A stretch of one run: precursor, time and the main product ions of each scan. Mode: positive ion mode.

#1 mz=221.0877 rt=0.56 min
│ mz │ RA │
│ 84.0814 │ 243 │
│ 89.0425 │ 49 │
│ 117.0400 │ 83 │
│ 129.1025 │ 52 │
│ 135.0503 │ 55 │
│ 145.0347 │ 1000 │
│ 163.0452 │ 869 │
│ 204.0876 │ 179 │
│ 204.1226 │ 47 │

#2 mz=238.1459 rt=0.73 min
│ mz │ RA │
│ 89.9404 │ 51 │
│ 90.9482 │ 86 │
│ 107.9510 │ 57 │
│ 115.9558 │ 42 │
│ 125.9611 │ 66 │
│ 131.9506 │ 71 │
│ 133.9661 │ 124 │
│ 145.9663 │ 130 │
│ 147.9819 │ 69 │
│ 149.9610 │ 180 │
│ 151.9767 │ 182 │
│ 163.9768 │ 226 │
│ 164.9848 │ 56 │
│ 165.9927 │ 98 │
│ 177.9924 │ 1000 │
│ 179.9717 │ 44 │
│ 189.9922 │ 86 │
│ 208.0031 │ 93 │
│ 238.1460 │ 45 │

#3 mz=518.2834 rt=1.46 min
│ mz │ RA │
│ 84.0450 │ 55 │
│ 86.0971 │ 89 │
│ 101.0716 │ 84 │
│ 173.1288 │ 119 │
│ 183.1494 │ 63 │
│ 186.0765 │ 55 │
│ 203.1025 │ 64 │
│ 204.0870 │ 128 │
│ 209.0925 │ 108 │
│ 221.1133 │ 360 │
│ 226.1183 │ 113 │
│ 300.1558 │ 109 │
│ 301.1399 │ 98 │
│ 305.1345 │ 312 │
│ 306.1372 │ 355 │
│ 318.1660 │ 1000 │
│ 518.2770 │ 41 │

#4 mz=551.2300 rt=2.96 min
│ mz │ RA │
│ 127.0868 │ 30 │
│ 198.0741 │ 21 │
│ 237.1218 │ 34 │
│ 309.1057 │ 179 │
│ 337.1014 │ 91 │
│ 355.1111 │ 213 │
│ 452.1640 │ 410 │
│ 551.2321 │ 1000 │

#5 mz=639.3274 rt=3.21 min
│ mz │ RA │
│ 120.0810 │ 159 │
│ 158.0812 │ 44 │
│ 159.0651 │ 47 │
│ 204.0877 │ 48 │
│ 217.1339 │ 95 │
│ 222.1129 │ 62 │
│ 240.1232 │ 173 │
│ 257.1505 │ 46 │
│ 303.1554 │ 46 │
│ 319.1654 │ 193 │
│ 337.1757 │ 1000 │
│ 639.3306 │ 42 │

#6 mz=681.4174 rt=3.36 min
│ mz │ RA │
│ 76.9185 │ 42 │
│ 169.1335 │ 275 │
│ 190.1074 │ 357 │
│ 197.1287 │ 486 │
│ 229.0979 │ 68 │
│ 287.1600 │ 1000 │
│ 287.1924 │ 52 │
│ 296.1970 │ 316 │
│ 307.6696 │ 49 │
│ 307.6984 │ 57 │
│ 367.2707 │ 63 │
│ 395.2641 │ 123 │

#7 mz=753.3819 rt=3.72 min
│ mz │ RA │
│ 136.0760 │ 153 │
│ 155.0817 │ 48 │
│ 160.0601 │ 45 │
│ 217.1337 │ 323 │
│ 229.1187 │ 178 │
│ 235.1441 │ 141 │
│ 245.1281 │ 223 │
│ 247.1288 │ 1000 │
│ 263.1386 │ 171 │
│ 360.1908 │ 85 │
│ 479.2668 │ 42 │
│ 491.2507 │ 178 │
│ 507.2597 │ 42 │

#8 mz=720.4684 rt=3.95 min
│ mz │ RA │
│ 169.1336 │ 242 │
│ 197.1285 │ 515 │
│ 229.1547 │ 476 │
│ 296.1966 │ 298 │
│ 326.2074 │ 1000 │
│ 367.2705 │ 59 │
│ 395.2661 │ 90 │
│ 720.4670 │ 87 │

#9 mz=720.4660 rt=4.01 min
│ mz │ RA │
│ 126.0553 │ 46 │
│ 169.1335 │ 249 │
│ 197.1284 │ 472 │
│ 229.1546 │ 487 │
│ 296.1964 │ 321 │
│ 326.2074 │ 1000 │
│ 367.2691 │ 44 │
│ 395.2635 │ 95 │
│ 720.4662 │ 92 │

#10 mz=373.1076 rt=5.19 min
│ mz │ RA │
│ 76.9869 │ 61 │
│ 158.0489 │ 81 │
│ 170.0483 │ 75 │
│ 176.0597 │ 207 │
│ 184.0626 │ 73 │
│ 188.0599 │ 76 │
│ 194.0707 │ 45 │
│ 202.0749 │ 131 │
│ 272.0953 │ 412 │
│ 290.1054 │ 226 │
│ 301.1222 │ 1000 │
│ 307.8985 │ 52 │
│ 307.9291 │ 73 │
│ 307.9576 │ 83 │
│ 319.1334 │ 218 │
│ 345.1119 │ 238 │
│ 357.9382 │ 40 │
│ 363.1238 │ 88 │

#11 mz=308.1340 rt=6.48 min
│ mz │ RA │
│ 88.0221 │ 358 │
│ 127.1119 │ 46 │
│ 134.0271 │ 1000 │
│ 182.0304 │ 254 │
│ 260.1316 │ 97 │

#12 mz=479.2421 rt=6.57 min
│ mz │ RA │
│ 76.9717 │ 21 │
│ 130.0647 │ 24 │
│ 144.0444 │ 111 │
│ 241.1335 │ 456 │
│ 243.0922 │ 65 │
│ 270.1033 │ 40 │
│ 271.0863 │ 197 │
│ 284.1182 │ 23 │
│ 285.1039 │ 21 │
│ 294.1024 │ 21 │
│ 307.8828 │ 26 │
│ 307.9106 │ 26 │
│ 312.1139 │ 68 │
│ 313.0965 │ 23 │
│ 354.1592 │ 52 │
│ 366.1613 │ 21 │
│ 368.1759 │ 64 │
│ 378.1596 │ 52 │
│ 395.1857 │ 52 │
│ 396.1696 │ 98 │
│ 399.3088 │ 26 │
│ 479.2440 │ 1000 │

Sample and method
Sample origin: Pseudomonas sp.
MS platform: Q-Exactive
Study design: Non-targeted MS/MS screening of three Pseudomonas isolates from agricultural soils that produce surfactant molecules. Cultures of each strain were analysed, apparently at different conditions or extraction types, alongside blanks and a QC.
Run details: strain: SVMP4
Data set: Non-targted MS/MS Natural Product Screening of Pseudomonas strains
